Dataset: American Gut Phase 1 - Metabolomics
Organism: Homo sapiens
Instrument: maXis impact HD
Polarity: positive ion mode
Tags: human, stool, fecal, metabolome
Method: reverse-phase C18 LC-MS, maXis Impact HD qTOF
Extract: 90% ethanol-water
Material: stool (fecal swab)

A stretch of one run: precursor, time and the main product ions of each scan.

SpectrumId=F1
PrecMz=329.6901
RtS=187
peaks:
• mass 89.060 | RelativeIntensity 100
• mass 90.065 | RelativeIntensity 11
• mass 107.071 | RelativeIntensity 7
• mass 131.070 | RelativeIntensity 7
• mass 133.087 | RelativeIntensity 65
• mass 144.079 | RelativeIntensity 49
• mass 166.091 | RelativeIntensity 42
• mass 177.114 | RelativeIntensity 38
• mass 188.104 | RelativeIntensity 24
• mass 221.142 | RelativeIntensity 11

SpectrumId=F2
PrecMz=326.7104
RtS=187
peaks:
• mass 89.060 | RelativeIntensity 92
• mass 133.087 | RelativeIntensity 100
• mass 136.077 | RelativeIntensity 14
• mass 155.100 | RelativeIntensity 19
• mass 164.072 | RelativeIntensity 34
• mass 166.092 | RelativeIntensity 25
• mass 177.113 | RelativeIntensity 48
• mass 182.081 | RelativeIntensity 52
• mass 199.126 | RelativeIntensity 18
• mass 221.140 | RelativeIntensity 15

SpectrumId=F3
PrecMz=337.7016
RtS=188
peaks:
• mass 89.059 | RelativeIntensity 100
• mass 133.087 | RelativeIntensity 73
• mass 144.079 | RelativeIntensity 94
• mass 166.091 | RelativeIntensity 77
• mass 177.112 | RelativeIntensity 41
• mass 188.103 | RelativeIntensity 45
• mass 210.116 | RelativeIntensity 36
• mass 240.115 | RelativeIntensity 25
• mass 329.187 | RelativeIntensity 32
• mass 329.689 | RelativeIntensity 23

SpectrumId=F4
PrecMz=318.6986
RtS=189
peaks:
• mass 80.054 | RelativeIntensity 18
• mass 89.060 | RelativeIntensity 100
• mass 102.069 | RelativeIntensity 13
• mass 111.072 | RelativeIntensity 8
• mass 124.080 | RelativeIntensity 10
• mass 133.087 | RelativeIntensity 73
• mass 142.091 | RelativeIntensity 6
• mass 146.092 | RelativeIntensity 10
• mass 155.101 | RelativeIntensity 26
• mass 177.112 | RelativeIntensity 32

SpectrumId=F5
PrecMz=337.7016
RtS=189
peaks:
• mass 89.060 | RelativeIntensity 100
• mass 90.064 | RelativeIntensity 21
• mass 133.087 | RelativeIntensity 85
• mass 144.078 | RelativeIntensity 37
• mass 166.091 | RelativeIntensity 66
• mass 177.115 | RelativeIntensity 31
• mass 188.104 | RelativeIntensity 61
• mass 251.081 | RelativeIntensity 27
• mass 315.157 | RelativeIntensity 51
• mass 329.189 | RelativeIntensity 47

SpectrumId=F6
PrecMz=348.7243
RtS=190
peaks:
• mass 89.061 | RelativeIntensity 100
• mass 124.082 | RelativeIntensity 22
• mass 133.087 | RelativeIntensity 82
• mass 144.079 | RelativeIntensity 17
• mass 155.100 | RelativeIntensity 25
• mass 177.114 | RelativeIntensity 59
• mass 188.105 | RelativeIntensity 17
• mass 199.127 | RelativeIntensity 14
• mass 221.139 | RelativeIntensity 29
• mass 347.169 | RelativeIntensity 16

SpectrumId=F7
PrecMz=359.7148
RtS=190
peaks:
• mass 89.060 | RelativeIntensity 100
• mass 133.087 | RelativeIntensity 51
• mass 144.079 | RelativeIntensity 43
• mass 166.092 | RelativeIntensity 47
• mass 177.112 | RelativeIntensity 28
• mass 188.104 | RelativeIntensity 37
• mass 210.117 | RelativeIntensity 25
• mass 232.131 | RelativeIntensity 17
• mass 254.141 | RelativeIntensity 12
• mass 351.201 | RelativeIntensity 42

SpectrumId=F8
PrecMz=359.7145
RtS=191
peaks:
• mass 89.061 | RelativeIntensity 100
• mass 133.087 | RelativeIntensity 65
• mass 144.078 | RelativeIntensity 30
• mass 166.091 | RelativeIntensity 37
• mass 177.116 | RelativeIntensity 19
• mass 188.104 | RelativeIntensity 43
• mass 210.118 | RelativeIntensity 23
• mass 232.131 | RelativeIntensity 21
• mass 351.201 | RelativeIntensity 29
• mass 351.701 | RelativeIntensity 16

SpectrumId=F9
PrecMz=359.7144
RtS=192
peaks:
• mass 89.060 | RelativeIntensity 100
• mass 133.087 | RelativeIntensity 60
• mass 144.078 | RelativeIntensity 46
• mass 166.092 | RelativeIntensity 30
• mass 177.115 | RelativeIntensity 27
• mass 188.104 | RelativeIntensity 30
• mass 207.056 | RelativeIntensity 9
• mass 221.139 | RelativeIntensity 11
• mass 232.132 | RelativeIntensity 11
• mass 351.202 | RelativeIntensity 32

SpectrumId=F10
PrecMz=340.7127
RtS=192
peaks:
• mass 80.056 | RelativeIntensity 13
• mass 89.060 | RelativeIntensity 100
• mass 102.069 | RelativeIntensity 15
• mass 124.082 | RelativeIntensity 24
• mass 133.087 | RelativeIntensity 99
• mass 146.093 | RelativeIntensity 10
• mass 155.101 | RelativeIntensity 21
• mass 168.106 | RelativeIntensity 9
• mass 177.114 | RelativeIntensity 47
• mass 221.138 | RelativeIntensity 10

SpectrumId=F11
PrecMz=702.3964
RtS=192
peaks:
• mass 698.447 | RelativeIntensity 2
• mass 699.440 | RelativeIntensity 2
• mass 702.397 | RelativeIntensity 100

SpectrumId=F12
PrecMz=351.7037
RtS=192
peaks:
• mass 89.060 | RelativeIntensity 100
• mass 122.069 | RelativeIntensity 9
• mass 133.086 | RelativeIntensity 58
• mass 144.078 | RelativeIntensity 40
• mass 166.091 | RelativeIntensity 75
• mass 175.096 | RelativeIntensity 12
• mass 177.111 | RelativeIntensity 22
• mass 188.103 | RelativeIntensity 21
• mass 210.119 | RelativeIntensity 10
• mass 283.171 | RelativeIntensity 9

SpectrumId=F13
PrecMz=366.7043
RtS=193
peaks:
• mass 89.060 | RelativeIntensity 100
• mass 103.073 | RelativeIntensity 48
• mass 147.066 | RelativeIntensity 43
• mass 166.090 | RelativeIntensity 48
• mass 173.083 | RelativeIntensity 33
• mass 188.102 | RelativeIntensity 43
• mass 195.092 | RelativeIntensity 83
• mass 261.132 | RelativeIntensity 36
• mass 349.178 | RelativeIntensity 52
• mass 356.216 | RelativeIntensity 32

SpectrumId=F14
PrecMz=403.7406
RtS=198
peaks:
• mass 89.060 | RelativeIntensity 100
• mass 133.087 | RelativeIntensity 91
• mass 144.077 | RelativeIntensity 32
• mass 166.091 | RelativeIntensity 50
• mass 177.114 | RelativeIntensity 39
• mass 188.104 | RelativeIntensity 56
• mass 210.118 | RelativeIntensity 35
• mass 384.237 | RelativeIntensity 30
• mass 384.741 | RelativeIntensity 27
• mass 395.227 | RelativeIntensity 73

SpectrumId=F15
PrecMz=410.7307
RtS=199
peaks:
• mass 89.058 | RelativeIntensity 100
• mass 95.047 | RelativeIntensity 46
• mass 175.099 | RelativeIntensity 47
• mass 188.108 | RelativeIntensity 45
• mass 195.092 | RelativeIntensity 43
• mass 204.074 | RelativeIntensity 79
• mass 207.054 | RelativeIntensity 55
• mass 210.117 | RelativeIntensity 44
• mass 217.111 | RelativeIntensity 61
• mass 229.039 | RelativeIntensity 52

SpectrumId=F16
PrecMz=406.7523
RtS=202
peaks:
• mass 80.055 | RelativeIntensity 13
• mass 89.061 | RelativeIntensity 100
• mass 102.068 | RelativeIntensity 18
• mass 124.080 | RelativeIntensity 16
• mass 133.086 | RelativeIntensity 98
• mass 155.099 | RelativeIntensity 27
• mass 177.112 | RelativeIntensity 60
• mass 199.125 | RelativeIntensity 40
• mass 221.149 | RelativeIntensity 9
• mass 265.169 | RelativeIntensity 9

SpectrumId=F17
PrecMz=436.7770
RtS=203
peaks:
• mass 89.060 | RelativeIntensity 100
• mass 133.087 | RelativeIntensity 100
• mass 155.100 | RelativeIntensity 28
• mass 177.113 | RelativeIntensity 74
• mass 188.106 | RelativeIntensity 23
• mass 221.139 | RelativeIntensity 46
• mass 243.156 | RelativeIntensity 26
• mass 265.166 | RelativeIntensity 20
• mass 428.266 | RelativeIntensity 22
• mass 435.219 | RelativeIntensity 41

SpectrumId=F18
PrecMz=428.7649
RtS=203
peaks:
• mass 87.045 | RelativeIntensity 15
• mass 89.061 | RelativeIntensity 96
• mass 102.069 | RelativeIntensity 28
• mass 124.083 | RelativeIntensity 14
• mass 133.086 | RelativeIntensity 100
• mass 155.101 | RelativeIntensity 39
• mass 164.105 | RelativeIntensity 11
• mass 177.112 | RelativeIntensity 52
• mass 199.127 | RelativeIntensity 24
• mass 221.138 | RelativeIntensity 16

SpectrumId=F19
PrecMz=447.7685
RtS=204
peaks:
• mass 89.060 | RelativeIntensity 90
• mass 133.087 | RelativeIntensity 100
• mass 166.090 | RelativeIntensity 35
• mass 177.111 | RelativeIntensity 59
• mass 188.103 | RelativeIntensity 32
• mass 221.139 | RelativeIntensity 28
• mass 232.133 | RelativeIntensity 47
• mass 436.776 | RelativeIntensity 38
• mass 439.257 | RelativeIntensity 56
• mass 439.759 | RelativeIntensity 41

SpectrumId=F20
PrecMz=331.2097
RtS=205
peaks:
• mass 84.964 | RelativeIntensity 4
• mass 171.070 | RelativeIntensity 4
• mass 185.116 | RelativeIntensity 3
• mass 225.066 | RelativeIntensity 5
• mass 228.087 | RelativeIntensity 4
• mass 239.045 | RelativeIntensity 5
• mass 253.238 | RelativeIntensity 4
• mass 312.255 | RelativeIntensity 6
• mass 329.193 | RelativeIntensity 18
• mass 331.210 | RelativeIntensity 100

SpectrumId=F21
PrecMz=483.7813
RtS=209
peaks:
• mass 87.046 | RelativeIntensity 25
• mass 89.060 | RelativeIntensity 92
• mass 133.086 | RelativeIntensity 100
• mass 144.078 | RelativeIntensity 39
• mass 175.098 | RelativeIntensity 17
• mass 177.113 | RelativeIntensity 70
• mass 199.124 | RelativeIntensity 22
• mass 210.117 | RelativeIntensity 17
• mass 232.126 | RelativeIntensity 31
• mass 243.154 | RelativeIntensity 16

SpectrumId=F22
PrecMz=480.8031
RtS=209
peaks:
• mass 89.060 | RelativeIntensity 94
• mass 133.087 | RelativeIntensity 100
• mass 144.078 | RelativeIntensity 18
• mass 166.091 | RelativeIntensity 22
• mass 177.113 | RelativeIntensity 53
• mass 188.106 | RelativeIntensity 16
• mass 221.139 | RelativeIntensity 37
• mass 265.168 | RelativeIntensity 21
• mass 472.290 | RelativeIntensity 20
• mass 479.246 | RelativeIntensity 35

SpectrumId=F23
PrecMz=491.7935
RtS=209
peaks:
• mass 89.061 | RelativeIntensity 92
• mass 133.087 | RelativeIntensity 100
• mass 144.078 | RelativeIntensity 24
• mass 166.093 | RelativeIntensity 30
• mass 177.113 | RelativeIntensity 34
• mass 188.110 | RelativeIntensity 23
• mass 276.154 | RelativeIntensity 19
• mass 480.793 | RelativeIntensity 24
• mass 483.281 | RelativeIntensity 50
• mass 483.784 | RelativeIntensity 27

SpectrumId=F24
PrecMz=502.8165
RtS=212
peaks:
• mass 89.061 | RelativeIntensity 82
• mass 133.087 | RelativeIntensity 100
• mass 144.078 | RelativeIntensity 26
• mass 155.099 | RelativeIntensity 21
• mass 177.113 | RelativeIntensity 79
• mass 188.104 | RelativeIntensity 27
• mass 199.126 | RelativeIntensity 40
• mass 221.141 | RelativeIntensity 45
• mass 243.155 | RelativeIntensity 21
• mass 501.258 | RelativeIntensity 27

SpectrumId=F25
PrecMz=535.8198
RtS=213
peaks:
• mass 89.062 | RelativeIntensity 100
• mass 133.085 | RelativeIntensity 48
• mass 177.115 | RelativeIntensity 45
• mass 193.052 | RelativeIntensity 39
• mass 254.141 | RelativeIntensity 50
• mass 524.833 | RelativeIntensity 32
• mass 525.331 | RelativeIntensity 40
• mass 527.303 | RelativeIntensity 78
• mass 527.803 | RelativeIntensity 35
• mass 535.817 | RelativeIntensity 49

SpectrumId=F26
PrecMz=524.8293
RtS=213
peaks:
• mass 89.061 | RelativeIntensity 84
• mass 133.086 | RelativeIntensity 100
• mass 155.098 | RelativeIntensity 16
• mass 177.111 | RelativeIntensity 39
• mass 188.105 | RelativeIntensity 20
• mass 199.128 | RelativeIntensity 25
• mass 210.115 | RelativeIntensity 17
• mass 221.137 | RelativeIntensity 16
• mass 265.169 | RelativeIntensity 15
• mass 523.274 | RelativeIntensity 42

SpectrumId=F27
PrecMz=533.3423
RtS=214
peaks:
• mass 89.061 | RelativeIntensity 96
• mass 133.086 | RelativeIntensity 100
• mass 177.113 | RelativeIntensity 53
• mass 188.104 | RelativeIntensity 29
• mass 210.118 | RelativeIntensity 29
• mass 221.138 | RelativeIntensity 38
• mass 298.169 | RelativeIntensity 31
• mass 524.827 | RelativeIntensity 58
• mass 527.306 | RelativeIntensity 50
• mass 527.809 | RelativeIntensity 48

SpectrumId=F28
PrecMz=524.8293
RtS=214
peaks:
• mass 89.060 | RelativeIntensity 100
• mass 103.040 | RelativeIntensity 13
• mass 133.088 | RelativeIntensity 82
• mass 144.078 | RelativeIntensity 21
• mass 177.113 | RelativeIntensity 51
• mass 221.142 | RelativeIntensity 27
• mass 232.130 | RelativeIntensity 18
• mass 243.157 | RelativeIntensity 17
• mass 523.269 | RelativeIntensity 19
• mass 524.832 | RelativeIntensity 13

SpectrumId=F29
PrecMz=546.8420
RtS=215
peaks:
• mass 89.061 | RelativeIntensity 65
• mass 133.087 | RelativeIntensity 100
• mass 166.091 | RelativeIntensity 19
• mass 177.112 | RelativeIntensity 64
• mass 199.126 | RelativeIntensity 24
• mass 210.115 | RelativeIntensity 15
• mass 221.140 | RelativeIntensity 46
• mass 265.166 | RelativeIntensity 20
• mass 545.287 | RelativeIntensity 80
• mass 546.840 | RelativeIntensity 16

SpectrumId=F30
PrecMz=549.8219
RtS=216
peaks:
• mass 89.060 | RelativeIntensity 100
• mass 133.088 | RelativeIntensity 88
• mass 144.078 | RelativeIntensity 26
• mass 177.116 | RelativeIntensity 57
• mass 178.118 | RelativeIntensity 24
• mass 188.106 | RelativeIntensity 17
• mass 221.141 | RelativeIntensity 39
• mass 243.156 | RelativeIntensity 20
• mass 254.146 | RelativeIntensity 19
• mass 265.162 | RelativeIntensity 18

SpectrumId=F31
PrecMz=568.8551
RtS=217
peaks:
• mass 87.045 | RelativeIntensity 23
• mass 89.060 | RelativeIntensity 79
• mass 133.085 | RelativeIntensity 100
• mass 177.113 | RelativeIntensity 71
• mass 199.126 | RelativeIntensity 19
• mass 221.133 | RelativeIntensity 25
• mass 254.146 | RelativeIntensity 19
• mass 265.167 | RelativeIntensity 22
• mass 567.298 | RelativeIntensity 63
• mass 568.853 | RelativeIntensity 16

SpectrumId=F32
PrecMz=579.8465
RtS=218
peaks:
• mass 89.060 | RelativeIntensity 69
• mass 133.086 | RelativeIntensity 100
• mass 177.113 | RelativeIntensity 54
• mass 193.048 | RelativeIntensity 22
• mass 199.125 | RelativeIntensity 25
• mass 221.136 | RelativeIntensity 36
• mass 568.861 | RelativeIntensity 41
• mass 571.336 | RelativeIntensity 30
• mass 571.837 | RelativeIntensity 25
• mass 579.846 | RelativeIntensity 61

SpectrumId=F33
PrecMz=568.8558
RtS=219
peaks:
• mass 87.045 | RelativeIntensity 23
• mass 89.059 | RelativeIntensity 96
• mass 113.058 | RelativeIntensity 32
• mass 133.087 | RelativeIntensity 100
• mass 166.090 | RelativeIntensity 36
• mass 177.110 | RelativeIntensity 54
• mass 188.101 | RelativeIntensity 23
• mass 221.135 | RelativeIntensity 26
• mass 265.161 | RelativeIntensity 23
• mass 567.297 | RelativeIntensity 53

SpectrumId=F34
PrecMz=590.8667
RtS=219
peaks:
• mass 89.061 | RelativeIntensity 100
• mass 133.088 | RelativeIntensity 55
• mass 166.091 | RelativeIntensity 22
• mass 177.113 | RelativeIntensity 38
• mass 178.115 | RelativeIntensity 16
• mass 221.137 | RelativeIntensity 14
• mass 243.152 | RelativeIntensity 20
• mass 252.169 | RelativeIntensity 12
• mass 589.311 | RelativeIntensity 45
• mass 590.869 | RelativeIntensity 28

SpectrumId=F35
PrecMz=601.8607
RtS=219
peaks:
• mass 89.060 | RelativeIntensity 64
• mass 133.087 | RelativeIntensity 92
• mass 177.113 | RelativeIntensity 56
• mass 254.146 | RelativeIntensity 34
• mass 590.870 | RelativeIntensity 51
• mass 591.364 | RelativeIntensity 41
• mass 593.351 | RelativeIntensity 100
• mass 593.841 | RelativeIntensity 37
• mass 599.380 | RelativeIntensity 40
• mass 601.857 | RelativeIntensity 85

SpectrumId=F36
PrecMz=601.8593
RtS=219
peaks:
• mass 89.060 | RelativeIntensity 78
• mass 133.087 | RelativeIntensity 85
• mass 177.112 | RelativeIntensity 62
• mass 590.869 | RelativeIntensity 43
• mass 591.372 | RelativeIntensity 40
• mass 593.351 | RelativeIntensity 82
• mass 593.846 | RelativeIntensity 36
• mass 594.348 | RelativeIntensity 46
• mass 599.877 | RelativeIntensity 41
• mass 601.860 | RelativeIntensity 100

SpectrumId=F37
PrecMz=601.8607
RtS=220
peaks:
• mass 89.060 | RelativeIntensity 74
• mass 102.071 | RelativeIntensity 17
• mass 133.087 | RelativeIntensity 100
• mass 166.089 | RelativeIntensity 19
• mass 177.112 | RelativeIntensity 53
• mass 590.873 | RelativeIntensity 27
• mass 591.371 | RelativeIntensity 33
• mass 593.341 | RelativeIntensity 18
• mass 599.885 | RelativeIntensity 14
• mass 601.860 | RelativeIntensity 58

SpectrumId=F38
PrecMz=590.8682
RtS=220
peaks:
• mass 89.061 | RelativeIntensity 100
• mass 133.086 | RelativeIntensity 82
• mass 177.113 | RelativeIntensity 46
• mass 179.132 | RelativeIntensity 15
• mass 188.109 | RelativeIntensity 21
• mass 210.116 | RelativeIntensity 24
• mass 221.139 | RelativeIntensity 44
• mass 265.150 | RelativeIntensity 15
• mass 589.321 | RelativeIntensity 25
• mass 590.877 | RelativeIntensity 16

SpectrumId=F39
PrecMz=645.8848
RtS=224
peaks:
• mass 89.059 | RelativeIntensity 71
• mass 133.087 | RelativeIntensity 72
• mass 177.111 | RelativeIntensity 28
• mass 221.141 | RelativeIntensity 38
• mass 634.889 | RelativeIntensity 34
• mass 635.411 | RelativeIntensity 26
• mass 637.371 | RelativeIntensity 25
• mass 643.414 | RelativeIntensity 24
• mass 644.004 | RelativeIntensity 42
• mass 645.882 | RelativeIntensity 100

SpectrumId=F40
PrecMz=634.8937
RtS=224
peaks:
• mass 87.045 | RelativeIntensity 13
• mass 89.061 | RelativeIntensity 61
• mass 102.071 | RelativeIntensity 18
• mass 103.040 | RelativeIntensity 11
• mass 133.088 | RelativeIntensity 100
• mass 177.114 | RelativeIntensity 37
• mass 221.140 | RelativeIntensity 33
• mass 243.149 | RelativeIntensity 28
• mass 295.691 | RelativeIntensity 17
• mass 634.896 | RelativeIntensity 14

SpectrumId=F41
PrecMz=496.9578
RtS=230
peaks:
• mass 80.056 | RelativeIntensity 24
• mass 89.061 | RelativeIntensity 75
• mass 133.086 | RelativeIntensity 100
• mass 137.070 | RelativeIntensity 23
• mass 144.078 | RelativeIntensity 25
• mass 177.113 | RelativeIntensity 55
• mass 188.104 | RelativeIntensity 26
• mass 215.126 | RelativeIntensity 23
• mass 221.139 | RelativeIntensity 24
• mass 340.228 | RelativeIntensity 21

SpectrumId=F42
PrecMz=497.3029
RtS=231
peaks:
• mass 89.061 | RelativeIntensity 86
• mass 124.082 | RelativeIntensity 44
• mass 133.085 | RelativeIntensity 60
• mass 144.075 | RelativeIntensity 22
• mass 166.089 | RelativeIntensity 26
• mass 177.113 | RelativeIntensity 100
• mass 188.105 | RelativeIntensity 22
• mass 215.129 | RelativeIntensity 74
• mass 221.140 | RelativeIntensity 25
• mass 497.298 | RelativeIntensity 22

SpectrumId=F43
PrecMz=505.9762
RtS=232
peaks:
• mass 87.046 | RelativeIntensity 25
• mass 89.061 | RelativeIntensity 87
• mass 102.068 | RelativeIntensity 34
• mass 124.081 | RelativeIntensity 43
• mass 133.086 | RelativeIntensity 100
• mass 144.078 | RelativeIntensity 25
• mass 146.095 | RelativeIntensity 25
• mass 177.113 | RelativeIntensity 59
• mass 199.126 | RelativeIntensity 57
• mass 221.139 | RelativeIntensity 24

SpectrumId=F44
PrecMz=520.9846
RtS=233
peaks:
• mass 80.055 | RelativeIntensity 25
• mass 89.061 | RelativeIntensity 45
• mass 102.075 | RelativeIntensity 13
• mass 133.087 | RelativeIntensity 100
• mass 134.089 | RelativeIntensity 17
• mass 155.099 | RelativeIntensity 19
• mass 177.113 | RelativeIntensity 56
• mass 221.135 | RelativeIntensity 19
• mass 298.170 | RelativeIntensity 15
• mass 519.277 | RelativeIntensity 80

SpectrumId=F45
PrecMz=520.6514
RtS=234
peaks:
• mass 89.060 | RelativeIntensity 88
• mass 102.069 | RelativeIntensity 16
• mass 103.037 | RelativeIntensity 18
• mass 124.080 | RelativeIntensity 42
• mass 133.089 | RelativeIntensity 100
• mass 146.095 | RelativeIntensity 27
• mass 155.099 | RelativeIntensity 40
• mass 177.113 | RelativeIntensity 79
• mass 188.106 | RelativeIntensity 29
• mass 221.134 | RelativeIntensity 18

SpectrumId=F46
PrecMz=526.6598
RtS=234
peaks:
• mass 80.055 | RelativeIntensity 21
• mass 89.058 | RelativeIntensity 49
• mass 124.082 | RelativeIntensity 34
• mass 133.085 | RelativeIntensity 100
• mass 166.090 | RelativeIntensity 24
• mass 177.112 | RelativeIntensity 70
• mass 188.105 | RelativeIntensity 46
• mass 243.151 | RelativeIntensity 34
• mass 294.842 | RelativeIntensity 18
• mass 309.188 | RelativeIntensity 16

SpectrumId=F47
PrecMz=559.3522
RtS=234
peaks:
• mass 177.114 | RelativeIntensity 9
• mass 215.129 | RelativeIntensity 100
• mass 216.133 | RelativeIntensity 10
• mass 259.156 | RelativeIntensity 19
• mass 303.182 | RelativeIntensity 11
• mass 523.315 | RelativeIntensity 17
• mass 524.313 | RelativeIntensity 11
• mass 541.320 | RelativeIntensity 15
• mass 557.308 | RelativeIntensity 11
• mass 557.650 | RelativeIntensity 10

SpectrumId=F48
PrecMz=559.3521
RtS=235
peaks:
• mass 89.060 | RelativeIntensity 10
• mass 177.115 | RelativeIntensity 13
• mass 215.129 | RelativeIntensity 100
• mass 216.128 | RelativeIntensity 9
• mass 259.153 | RelativeIntensity 12
• mass 303.183 | RelativeIntensity 17
• mass 523.312 | RelativeIntensity 9
• mass 541.325 | RelativeIntensity 10
• mass 542.326 | RelativeIntensity 8
• mass 559.350 | RelativeIntensity 10

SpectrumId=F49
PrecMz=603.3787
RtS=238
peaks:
• mass 89.061 | RelativeIntensity 16
• mass 133.086 | RelativeIntensity 14
• mass 215.128 | RelativeIntensity 100
• mass 216.133 | RelativeIntensity 12
• mass 259.155 | RelativeIntensity 23
• mass 303.182 | RelativeIntensity 18
• mass 567.341 | RelativeIntensity 15
• mass 568.334 | RelativeIntensity 11
• mass 585.352 | RelativeIntensity 9
• mass 603.381 | RelativeIntensity 25

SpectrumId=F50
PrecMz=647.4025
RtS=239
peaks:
• mass 133.086 | RelativeIntensity 22
• mass 177.114 | RelativeIntensity 8
• mass 215.128 | RelativeIntensity 100
• mass 216.132 | RelativeIntensity 8
• mass 259.155 | RelativeIntensity 17
• mass 303.180 | RelativeIntensity 13
• mass 611.366 | RelativeIntensity 9
• mass 629.378 | RelativeIntensity 28
• mass 644.016 | RelativeIntensity 8
• mass 647.411 | RelativeIntensity 33

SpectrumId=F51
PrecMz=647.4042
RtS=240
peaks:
• mass 89.062 | RelativeIntensity 18
• mass 133.089 | RelativeIntensity 8
• mass 215.129 | RelativeIntensity 100
• mass 216.132 | RelativeIntensity 15
• mass 259.159 | RelativeIntensity 16
• mass 303.180 | RelativeIntensity 17
• mass 347.208 | RelativeIntensity 8
• mass 611.368 | RelativeIntensity 13
• mass 644.006 | RelativeIntensity 10
• mass 647.405 | RelativeIntensity 31

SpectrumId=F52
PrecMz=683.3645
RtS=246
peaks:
• mass 176.110 | RelativeIntensity 23
• mass 194.117 | RelativeIntensity 39
• mass 204.103 | RelativeIntensity 31
• mass 220.097 | RelativeIntensity 29
• mass 266.104 | RelativeIntensity 100
• mass 267.106 | RelativeIntensity 36
• mass 293.184 | RelativeIntensity 28
• mass 303.170 | RelativeIntensity 45
• mass 319.208 | RelativeIntensity 24
• mass 391.188 | RelativeIntensity 89

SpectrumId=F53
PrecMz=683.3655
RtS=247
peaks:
• mass 194.118 | RelativeIntensity 26
• mass 204.103 | RelativeIntensity 26
• mass 220.098 | RelativeIntensity 40
• mass 266.103 | RelativeIntensity 100
• mass 293.182 | RelativeIntensity 30
• mass 303.171 | RelativeIntensity 56
• mass 319.201 | RelativeIntensity 28
• mass 329.186 | RelativeIntensity 30
• mass 391.189 | RelativeIntensity 100
• mass 392.187 | RelativeIntensity 24

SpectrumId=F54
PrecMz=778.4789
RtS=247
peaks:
• mass 89.061 | RelativeIntensity 16
• mass 120.095 | RelativeIntensity 14
• mass 178.922 | RelativeIntensity 15
• mass 215.130 | RelativeIntensity 100
• mass 259.158 | RelativeIntensity 16
• mass 260.161 | RelativeIntensity 25
• mass 567.223 | RelativeIntensity 17
• mass 644.019 | RelativeIntensity 15
• mass 737.289 | RelativeIntensity 14
• mass 778.486 | RelativeIntensity 75

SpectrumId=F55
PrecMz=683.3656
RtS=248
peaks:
• mass 194.118 | RelativeIntensity 23
• mass 204.104 | RelativeIntensity 21
• mass 266.104 | RelativeIntensity 82
• mass 267.105 | RelativeIntensity 22
• mass 293.188 | RelativeIntensity 20
• mass 303.170 | RelativeIntensity 59
• mass 319.203 | RelativeIntensity 23
• mass 329.183 | RelativeIntensity 29
• mass 391.187 | RelativeIntensity 100
• mass 683.366 | RelativeIntensity 28

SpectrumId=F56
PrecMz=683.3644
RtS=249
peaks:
• mass 192.102 | RelativeIntensity 19
• mass 194.118 | RelativeIntensity 31
• mass 204.103 | RelativeIntensity 32
• mass 220.097 | RelativeIntensity 18
• mass 266.104 | RelativeIntensity 82
• mass 293.187 | RelativeIntensity 43
• mass 303.173 | RelativeIntensity 51
• mass 391.185 | RelativeIntensity 100
• mass 392.190 | RelativeIntensity 33
• mass 683.365 | RelativeIntensity 30

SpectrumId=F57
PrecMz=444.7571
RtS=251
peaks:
• mass 118.094 | RelativeIntensity 42
• mass 133.083 | RelativeIntensity 72
• mass 215.130 | RelativeIntensity 100
• mass 221.107 | RelativeIntensity 59
• mass 284.010 | RelativeIntensity 51
• mass 417.150 | RelativeIntensity 48
• mass 424.233 | RelativeIntensity 43
• mass 427.218 | RelativeIntensity 42
• mass 427.747 | RelativeIntensity 42
• mass 435.225 | RelativeIntensity 42

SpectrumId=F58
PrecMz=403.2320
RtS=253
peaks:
• mass 107.091 | RelativeIntensity 11
• mass 167.116 | RelativeIntensity 9
• mass 193.045 | RelativeIntensity 13
• mass 194.054 | RelativeIntensity 10
• mass 233.150 | RelativeIntensity 9
• mass 291.013 | RelativeIntensity 9
• mass 323.236 | RelativeIntensity 14
• mass 327.068 | RelativeIntensity 9
• mass 341.249 | RelativeIntensity 12
• mass 403.227 | RelativeIntensity 100

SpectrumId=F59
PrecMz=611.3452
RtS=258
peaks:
• mass 134.019 | RelativeIntensity 12
• mass 150.088 | RelativeIntensity 12
• mass 166.087 | RelativeIntensity 29
• mass 168.101 | RelativeIntensity 62
• mass 240.061 | RelativeIntensity 15
• mass 275.178 | RelativeIntensity 22
• mass 291.182 | RelativeIntensity 15
• mass 293.185 | RelativeIntensity 100
• mass 609.330 | RelativeIntensity 22
• mass 611.337 | RelativeIntensity 90

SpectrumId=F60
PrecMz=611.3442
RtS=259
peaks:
• mass 150.092 | RelativeIntensity 23
• mass 166.090 | RelativeIntensity 18
• mass 168.102 | RelativeIntensity 41
• mass 169.104 | RelativeIntensity 11
• mass 275.182 | RelativeIntensity 17
• mass 293.187 | RelativeIntensity 100
• mass 294.197 | RelativeIntensity 10
• mass 332.179 | RelativeIntensity 10
• mass 609.319 | RelativeIntensity 10
• mass 611.348 | RelativeIntensity 72

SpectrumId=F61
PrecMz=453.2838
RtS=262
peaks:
• mass 115.048 | RelativeIntensity 11
• mass 152.985 | RelativeIntensity 10
• mass 189.169 | RelativeIntensity 8
• mass 198.138 | RelativeIntensity 10
• mass 207.139 | RelativeIntensity 13
• mass 275.119 | RelativeIntensity 8
• mass 328.980 | RelativeIntensity 8
• mass 377.248 | RelativeIntensity 8
• mass 422.244 | RelativeIntensity 11
• mass 453.280 | RelativeIntensity 100

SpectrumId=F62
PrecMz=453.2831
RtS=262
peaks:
• mass 84.961 | RelativeIntensity 5
• mass 165.040 | RelativeIntensity 5
• mass 189.003 | RelativeIntensity 6
• mass 221.160 | RelativeIntensity 6
• mass 362.731 | RelativeIntensity 5
• mass 375.254 | RelativeIntensity 9
• mass 393.265 | RelativeIntensity 8
• mass 441.205 | RelativeIntensity 7
• mass 442.204 | RelativeIntensity 5
• mass 453.281 | RelativeIntensity 100

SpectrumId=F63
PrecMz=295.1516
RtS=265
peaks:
• mass 83.085 | RelativeIntensity 7
• mass 109.099 | RelativeIntensity 7
• mass 125.057 | RelativeIntensity 5
• mass 156.112 | RelativeIntensity 5
• mass 187.137 | RelativeIntensity 6
• mass 205.039 | RelativeIntensity 5
• mass 230.968 | RelativeIntensity 5
• mass 235.128 | RelativeIntensity 13
• mass 259.213 | RelativeIntensity 7
• mass 295.154 | RelativeIntensity 100

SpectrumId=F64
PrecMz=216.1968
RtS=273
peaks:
• mass 95.087 | RelativeIntensity 7
• mass 137.139 | RelativeIntensity 5
• mass 169.956 | RelativeIntensity 5
• mass 174.186 | RelativeIntensity 78
• mass 175.188 | RelativeIntensity 10
• mass 197.046 | RelativeIntensity 6
• mass 197.154 | RelativeIntensity 5
• mass 198.190 | RelativeIntensity 8
• mass 206.101 | RelativeIntensity 9
• mass 216.199 | RelativeIntensity 100

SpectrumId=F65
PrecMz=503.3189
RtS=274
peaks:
• mass 133.081 | RelativeIntensity 11
• mass 203.010 | RelativeIntensity 13
• mass 223.045 | RelativeIntensity 10
• mass 245.122 | RelativeIntensity 11
• mass 277.190 | RelativeIntensity 12
• mass 340.897 | RelativeIntensity 14
• mass 433.045 | RelativeIntensity 11
• mass 462.827 | RelativeIntensity 11
• mass 480.579 | RelativeIntensity 11
• mass 503.315 | RelativeIntensity 100

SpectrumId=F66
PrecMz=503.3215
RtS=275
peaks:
• mass 145.064 | RelativeIntensity 11
• mass 194.100 | RelativeIntensity 10
• mass 276.144 | RelativeIntensity 11
• mass 320.667 | RelativeIntensity 12
• mass 458.217 | RelativeIntensity 10
• mass 460.141 | RelativeIntensity 11
• mass 485.314 | RelativeIntensity 11
• mass 488.732 | RelativeIntensity 13
• mass 501.245 | RelativeIntensity 11
• mass 503.322 | RelativeIntensity 100

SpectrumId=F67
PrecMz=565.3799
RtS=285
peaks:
• mass 171.137 | RelativeIntensity 2
• mass 196.071 | RelativeIntensity 2
• mass 205.041 | RelativeIntensity 2
• mass 332.103 | RelativeIntensity 2
• mass 521.052 | RelativeIntensity 2
• mass 536.050 | RelativeIntensity 2
• mass 545.241 | RelativeIntensity 2
• mass 563.376 | RelativeIntensity 100
• mass 565.387 | RelativeIntensity 11

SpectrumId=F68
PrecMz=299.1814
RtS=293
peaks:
• mass 81.069 | RelativeIntensity 5
• mass 130.087 | RelativeIntensity 5
• mass 162.920 | RelativeIntensity 7
• mass 223.124 | RelativeIntensity 6
• mass 225.188 | RelativeIntensity 6
• mass 262.885 | RelativeIntensity 5
• mass 267.125 | RelativeIntensity 11
• mass 279.215 | RelativeIntensity 5
• mass 279.241 | RelativeIntensity 11
• mass 299.183 | RelativeIntensity 100

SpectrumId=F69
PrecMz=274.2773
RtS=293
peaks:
• mass 106.087 | RelativeIntensity 6
• mass 163.034 | RelativeIntensity 5
• mass 163.091 | RelativeIntensity 9
• mass 171.141 | RelativeIntensity 4
• mass 176.161 | RelativeIntensity 6
• mass 192.179 | RelativeIntensity 5
• mass 199.151 | RelativeIntensity 5
• mass 231.087 | RelativeIntensity 7
• mass 250.149 | RelativeIntensity 7
• mass 274.274 | RelativeIntensity 100

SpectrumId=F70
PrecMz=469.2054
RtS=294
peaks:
• mass 147.123 | RelativeIntensity 18
• mass 167.063 | RelativeIntensity 11
• mass 251.129 | RelativeIntensity 13
• mass 291.218 | RelativeIntensity 13
• mass 349.158 | RelativeIntensity 13
• mass 382.266 | RelativeIntensity 15
• mass 409.181 | RelativeIntensity 19
• mass 464.055 | RelativeIntensity 17
• mass 467.220 | RelativeIntensity 26
• mass 469.204 | RelativeIntensity 100

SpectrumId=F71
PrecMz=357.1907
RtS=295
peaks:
• mass 91.058 | RelativeIntensity 8
• mass 177.141 | RelativeIntensity 6
• mass 256.215 | RelativeIntensity 7
• mass 260.982 | RelativeIntensity 7
• mass 314.220 | RelativeIntensity 8
• mass 341.250 | RelativeIntensity 8
• mass 355.134 | RelativeIntensity 12
• mass 355.247 | RelativeIntensity 18
• mass 355.388 | RelativeIntensity 8
• mass 357.188 | RelativeIntensity 100

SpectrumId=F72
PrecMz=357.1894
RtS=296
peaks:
• mass 139.129 | RelativeIntensity 6
• mass 156.079 | RelativeIntensity 8
• mass 161.068 | RelativeIntensity 7
• mass 225.058 | RelativeIntensity 5
• mass 294.253 | RelativeIntensity 9
• mass 299.122 | RelativeIntensity 5
• mass 300.852 | RelativeIntensity 6
• mass 314.855 | RelativeIntensity 5
• mass 355.241 | RelativeIntensity 12
• mass 357.191 | RelativeIntensity 100

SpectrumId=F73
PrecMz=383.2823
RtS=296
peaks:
• mass 171.139 | RelativeIntensity 100
• mass 172.143 | RelativeIntensity 12
• mass 343.131 | RelativeIntensity 3
• mass 365.250 | RelativeIntensity 10
• mass 366.260 | RelativeIntensity 3

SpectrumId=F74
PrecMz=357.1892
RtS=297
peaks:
• mass 143.082 | RelativeIntensity 6
• mass 182.083 | RelativeIntensity 6
• mass 189.116 | RelativeIntensity 6
• mass 228.978 | RelativeIntensity 8
• mass 295.062 | RelativeIntensity 8
• mass 309.257 | RelativeIntensity 12
• mass 330.017 | RelativeIntensity 8
• mass 339.191 | RelativeIntensity 8
• mass 355.260 | RelativeIntensity 6
• mass 357.190 | RelativeIntensity 100

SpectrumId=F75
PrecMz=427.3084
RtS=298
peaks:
• mass 89.061 | RelativeIntensity 3
• mass 133.085 | RelativeIntensity 2
• mass 171.139 | RelativeIntensity 100
• mass 172.141 | RelativeIntensity 10
• mass 409.279 | RelativeIntensity 13
• mass 410.286 | RelativeIntensity 3
• mass 427.313 | RelativeIntensity 2

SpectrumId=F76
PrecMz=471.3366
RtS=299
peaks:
• mass 89.060 | RelativeIntensity 3
• mass 133.087 | RelativeIntensity 4
• mass 171.139 | RelativeIntensity 100
• mass 172.142 | RelativeIntensity 12
• mass 453.307 | RelativeIntensity 22
• mass 454.307 | RelativeIntensity 4
• mass 471.336 | RelativeIntensity 5

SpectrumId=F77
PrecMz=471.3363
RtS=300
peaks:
• mass 89.059 | RelativeIntensity 4
• mass 133.087 | RelativeIntensity 3
• mass 171.139 | RelativeIntensity 100
• mass 172.140 | RelativeIntensity 12
• mass 177.110 | RelativeIntensity 2
• mass 453.306 | RelativeIntensity 20
• mass 454.306 | RelativeIntensity 5

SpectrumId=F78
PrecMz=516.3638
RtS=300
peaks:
• mass 89.061 | RelativeIntensity 4
• mass 133.086 | RelativeIntensity 7
• mass 171.139 | RelativeIntensity 100
• mass 172.141 | RelativeIntensity 10
• mass 497.334 | RelativeIntensity 17
• mass 498.342 | RelativeIntensity 5
• mass 514.358 | RelativeIntensity 23

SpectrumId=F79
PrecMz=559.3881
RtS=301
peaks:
• mass 89.060 | RelativeIntensity 4
• mass 133.088 | RelativeIntensity 6
• mass 171.139 | RelativeIntensity 100
• mass 172.143 | RelativeIntensity 12
• mass 177.112 | RelativeIntensity 2
• mass 541.359 | RelativeIntensity 24
• mass 542.362 | RelativeIntensity 8
• mass 559.390 | RelativeIntensity 16

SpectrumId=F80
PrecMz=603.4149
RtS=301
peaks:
• mass 89.060 | RelativeIntensity 4
• mass 133.087 | RelativeIntensity 7
• mass 171.139 | RelativeIntensity 100
• mass 172.141 | RelativeIntensity 10
• mass 177.114 | RelativeIntensity 3
• mass 585.383 | RelativeIntensity 18
• mass 586.392 | RelativeIntensity 3
• mass 603.415 | RelativeIntensity 17

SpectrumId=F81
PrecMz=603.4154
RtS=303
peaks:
• mass 89.061 | RelativeIntensity 7
• mass 133.086 | RelativeIntensity 7
• mass 171.139 | RelativeIntensity 100
• mass 172.142 | RelativeIntensity 10
• mass 177.114 | RelativeIntensity 2
• mass 585.384 | RelativeIntensity 17
• mass 586.393 | RelativeIntensity 3
• mass 603.415 | RelativeIntensity 13

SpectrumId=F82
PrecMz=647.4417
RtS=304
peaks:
• mass 89.060 | RelativeIntensity 8
• mass 133.087 | RelativeIntensity 5
• mass 171.139 | RelativeIntensity 100
• mass 172.142 | RelativeIntensity 8
• mass 177.114 | RelativeIntensity 3
• mass 629.411 | RelativeIntensity 22
• mass 630.419 | RelativeIntensity 6
• mass 631.414 | RelativeIntensity 3
• mass 647.442 | RelativeIntensity 32

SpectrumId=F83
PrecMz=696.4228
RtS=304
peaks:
• mass 551.310 | RelativeIntensity 4
• mass 693.409 | RelativeIntensity 2
• mass 696.424 | RelativeIntensity 100

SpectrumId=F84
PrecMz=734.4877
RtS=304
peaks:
• mass 89.061 | RelativeIntensity 5
• mass 127.111 | RelativeIntensity 2
• mass 133.086 | RelativeIntensity 8
• mass 171.139 | RelativeIntensity 100
• mass 172.142 | RelativeIntensity 9
• mass 175.099 | RelativeIntensity 2
• mass 215.169 | RelativeIntensity 5
• mass 259.195 | RelativeIntensity 2
• mass 717.463 | RelativeIntensity 7
• mass 734.491 | RelativeIntensity 57

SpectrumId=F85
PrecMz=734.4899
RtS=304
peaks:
• mass 87.045 | RelativeIntensity 3
• mass 89.060 | RelativeIntensity 11
• mass 133.086 | RelativeIntensity 4
• mass 171.139 | RelativeIntensity 100
• mass 172.144 | RelativeIntensity 7
• mass 177.112 | RelativeIntensity 2
• mass 717.466 | RelativeIntensity 12
• mass 718.469 | RelativeIntensity 5
• mass 734.491 | RelativeIntensity 98

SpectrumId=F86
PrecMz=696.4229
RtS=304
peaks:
• mass 171.140 | RelativeIntensity 3
• mass 551.305 | RelativeIntensity 3
• mass 552.323 | RelativeIntensity 2
• mass 696.421 | RelativeIntensity 100

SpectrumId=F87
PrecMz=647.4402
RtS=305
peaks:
• mass 89.060 | RelativeIntensity 7
• mass 133.087 | RelativeIntensity 12
• mass 171.139 | RelativeIntensity 100
• mass 172.143 | RelativeIntensity 7
• mass 177.113 | RelativeIntensity 3
• mass 215.168 | RelativeIntensity 2
• mass 629.409 | RelativeIntensity 12
• mass 630.414 | RelativeIntensity 4
• mass 647.441 | RelativeIntensity 19

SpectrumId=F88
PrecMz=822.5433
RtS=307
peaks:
• mass 89.059 | RelativeIntensity 8
• mass 133.087 | RelativeIntensity 8
• mass 171.139 | RelativeIntensity 100
• mass 172.142 | RelativeIntensity 17
• mass 254.146 | RelativeIntensity 8
• mass 429.286 | RelativeIntensity 6
• mass 431.240 | RelativeIntensity 7
• mass 451.104 | RelativeIntensity 5
• mass 818.880 | RelativeIntensity 5
• mass 822.547 | RelativeIntensity 57

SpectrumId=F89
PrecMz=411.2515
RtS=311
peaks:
• mass 122.102 | RelativeIntensity 1
• mass 135.087 | RelativeIntensity 1
• mass 259.133 | RelativeIntensity 2
• mass 291.146 | RelativeIntensity 2
• mass 349.202 | RelativeIntensity 2
• mass 351.179 | RelativeIntensity 3
• mass 352.189 | RelativeIntensity 2
• mass 409.216 | RelativeIntensity 9
• mass 409.312 | RelativeIntensity 2
• mass 411.253 | RelativeIntensity 100

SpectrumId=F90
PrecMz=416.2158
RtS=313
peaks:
• mass 87.044 | RelativeIntensity 4
• mass 91.052 | RelativeIntensity 3
• mass 119.087 | RelativeIntensity 100
• mass 120.090 | RelativeIntensity 14
• mass 135.081 | RelativeIntensity 17
• mass 136.083 | RelativeIntensity 4
• mass 137.134 | RelativeIntensity 3
• mass 147.066 | RelativeIntensity 6
• mass 341.194 | RelativeIntensity 4
• mass 409.167 | RelativeIntensity 3

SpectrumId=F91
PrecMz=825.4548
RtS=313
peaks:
• mass 197.896 | RelativeIntensity 6
• mass 237.118 | RelativeIntensity 4
• mass 271.159 | RelativeIntensity 4
• mass 427.232 | RelativeIntensity 5
• mass 437.122 | RelativeIntensity 6
• mass 437.196 | RelativeIntensity 100
• mass 438.198 | RelativeIntensity 14
• mass 439.204 | RelativeIntensity 11
• mass 497.932 | RelativeIntensity 5
• mass 822.508 | RelativeIntensity 5

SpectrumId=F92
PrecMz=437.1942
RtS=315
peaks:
• mass 185.132 | RelativeIntensity 7
• mass 357.144 | RelativeIntensity 9
• mass 377.322 | RelativeIntensity 7
• mass 391.157 | RelativeIntensity 11
• mass 409.155 | RelativeIntensity 12
• mass 413.121 | RelativeIntensity 7
• mass 414.159 | RelativeIntensity 8
• mass 435.197 | RelativeIntensity 7
• mass 435.268 | RelativeIntensity 19
• mass 437.199 | RelativeIntensity 100

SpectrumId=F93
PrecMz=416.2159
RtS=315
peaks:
• mass 91.056 | RelativeIntensity 5
• mass 107.086 | RelativeIntensity 10
• mass 111.047 | RelativeIntensity 3
• mass 119.086 | RelativeIntensity 100
• mass 120.088 | RelativeIntensity 14
• mass 135.080 | RelativeIntensity 9
• mass 147.115 | RelativeIntensity 5
• mass 282.140 | RelativeIntensity 4
• mass 311.117 | RelativeIntensity 3
• mass 343.219 | RelativeIntensity 3

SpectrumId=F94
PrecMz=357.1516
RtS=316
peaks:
• mass 95.018 | RelativeIntensity 6
• mass 167.037 | RelativeIntensity 7
• mass 210.888 | RelativeIntensity 8
• mass 237.817 | RelativeIntensity 10
• mass 304.184 | RelativeIntensity 8
• mass 323.250 | RelativeIntensity 10
• mass 336.100 | RelativeIntensity 12
• mass 339.258 | RelativeIntensity 10
• mass 355.249 | RelativeIntensity 16
• mass 357.149 | RelativeIntensity 100

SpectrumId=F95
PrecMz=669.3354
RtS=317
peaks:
• mass 89.061 | RelativeIntensity 13
• mass 140.999 | RelativeIntensity 9
• mass 184.120 | RelativeIntensity 10
• mass 189.114 | RelativeIntensity 8
• mass 337.180 | RelativeIntensity 10
• mass 351.195 | RelativeIntensity 11
• mass 357.145 | RelativeIntensity 100
• mass 358.146 | RelativeIntensity 22
• mass 417.773 | RelativeIntensity 9
• mass 667.316 | RelativeIntensity 9

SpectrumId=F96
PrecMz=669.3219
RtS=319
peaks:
• mass 203.124 | RelativeIntensity 9
• mass 275.146 | RelativeIntensity 8
• mass 297.029 | RelativeIntensity 10
• mass 321.149 | RelativeIntensity 16
• mass 328.333 | RelativeIntensity 11
• mass 351.180 | RelativeIntensity 10
• mass 357.149 | RelativeIntensity 100
• mass 571.344 | RelativeIntensity 9
• mass 649.237 | RelativeIntensity 9
• mass 669.314 | RelativeIntensity 12

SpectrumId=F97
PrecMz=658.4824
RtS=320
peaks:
• mass 117.090 | RelativeIntensity 100
• mass 175.131 | RelativeIntensity 20
• mass 185.149 | RelativeIntensity 15
• mass 291.214 | RelativeIntensity 13
• mass 349.161 | RelativeIntensity 13
• mass 350.271 | RelativeIntensity 11
• mass 357.155 | RelativeIntensity 15
• mass 361.068 | RelativeIntensity 11
• mass 655.413 | RelativeIntensity 15
• mass 658.474 | RelativeIntensity 13

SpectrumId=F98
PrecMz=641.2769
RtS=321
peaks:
• mass 145.101 | RelativeIntensity 11
• mass 171.118 | RelativeIntensity 13
• mass 177.113 | RelativeIntensity 11
• mass 199.149 | RelativeIntensity 28
• mass 313.275 | RelativeIntensity 15
• mass 459.258 | RelativeIntensity 11
• mass 521.248 | RelativeIntensity 15
• mass 581.264 | RelativeIntensity 15
• mass 639.301 | RelativeIntensity 59
• mass 641.282 | RelativeIntensity 100

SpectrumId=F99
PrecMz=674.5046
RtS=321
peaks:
• mass 117.092 | RelativeIntensity 48
• mass 184.081 | RelativeIntensity 25
• mass 202.099 | RelativeIntensity 25
• mass 317.070 | RelativeIntensity 30
• mass 388.105 | RelativeIntensity 38
• mass 464.286 | RelativeIntensity 26
• mass 503.127 | RelativeIntensity 32
• mass 657.483 | RelativeIntensity 39
• mass 672.401 | RelativeIntensity 27
• mass 674.511 | RelativeIntensity 100

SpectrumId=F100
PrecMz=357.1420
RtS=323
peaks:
• mass 83.089 | RelativeIntensity 76
• mass 85.063 | RelativeIntensity 76
• mass 101.063 | RelativeIntensity 97
• mass 162.131 | RelativeIntensity 78
• mass 177.127 | RelativeIntensity 70
• mass 195.037 | RelativeIntensity 70
• mass 217.198 | RelativeIntensity 84
• mass 298.277 | RelativeIntensity 78
• mass 331.892 | RelativeIntensity 84
• mass 333.191 | RelativeIntensity 100
